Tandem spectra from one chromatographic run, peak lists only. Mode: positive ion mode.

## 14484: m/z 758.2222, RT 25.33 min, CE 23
TOP: m/z 299.0617 / 429.0887 / 503.1064
HIGH: m/z 281.0511 / 355.0699 / 359.0288 / 415.0364
MID: m/z 149.0451 / 221.0850 / 239.0955

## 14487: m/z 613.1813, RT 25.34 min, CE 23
TOP: m/z 356.0695 / 358.0679
HIGH: m/z 142.9890 / 281.1069 / 281.1272 / 302.7670 / 303.0831 / 319.9503 / 355.0695 / 357.0681

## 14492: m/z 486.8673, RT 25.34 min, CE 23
TOP: m/z 60.0880 / 111.9573 / 148.0920 / 380.9374 / 428.0124

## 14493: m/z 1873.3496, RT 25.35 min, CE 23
TOP: m/z 152.3801 / 252.8770 / 404.7049 / 436.4596 / 579.3302 / 1160.3555 / 1862.3531

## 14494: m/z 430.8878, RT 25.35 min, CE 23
TOP: m/z 50.0686 / 103.0086 / 279.9420 / 360.0295 / 361.0259
HIGH: m/z 200.9504 / 239.9946 / 348.1615

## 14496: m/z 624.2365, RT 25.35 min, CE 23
TOP: m/z 173.8235 / 180.1797 / 184.0886 / 199.1479 / 205.2473 / 208.0365 / 225.0258 / 239.0941 / 369.1229 / 507.9744

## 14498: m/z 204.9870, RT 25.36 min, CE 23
TOP: m/z 204.9869
HIGH: m/z 88.9780
MID: m/z 48.0058 / 58.0739 / 81.9883 / 85.0179 / 106.9355

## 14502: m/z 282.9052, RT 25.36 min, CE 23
TOP: m/z 59.0279 / 130.0593 / 209.7681

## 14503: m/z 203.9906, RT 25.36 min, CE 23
TOP: m/z 203.9904
MID: m/z 77.0078 / 149.9607

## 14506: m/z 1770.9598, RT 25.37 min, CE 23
TOP: m/z 151.2254 / 329.0389 / 399.2230 / 423.9261 / 460.8024 / 628.4141 / 691.9337 / 946.7736 / 1065.8007 / 1423.7513

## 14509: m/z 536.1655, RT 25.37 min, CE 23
TOP: m/z 299.0616 / 415.0357
HIGH: m/z 58.9339 / 95.0246 / 106.9706 / 281.0507 / 370.9300 / 386.8828 / 397.9122 / 503.1092

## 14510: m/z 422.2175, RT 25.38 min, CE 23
TOP: m/z 50.6862 / 69.2381 / 71.7759 / 73.1704 / 76.0612 / 85.5350 / 140.6814 / 214.6198 / 241.5389 / 275.0869

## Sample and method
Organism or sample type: Homo sapiens
MS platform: Thermo Orbitrap Exploris 240
Study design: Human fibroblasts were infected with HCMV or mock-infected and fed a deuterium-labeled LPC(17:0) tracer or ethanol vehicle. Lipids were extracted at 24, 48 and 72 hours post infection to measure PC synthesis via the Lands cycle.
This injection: treatment: HCMV infection (TB40/E-GFP); material: cultured fibroblast cells; strain: HFF-hTERT fibroblasts; time: 48 hours post infection
Title: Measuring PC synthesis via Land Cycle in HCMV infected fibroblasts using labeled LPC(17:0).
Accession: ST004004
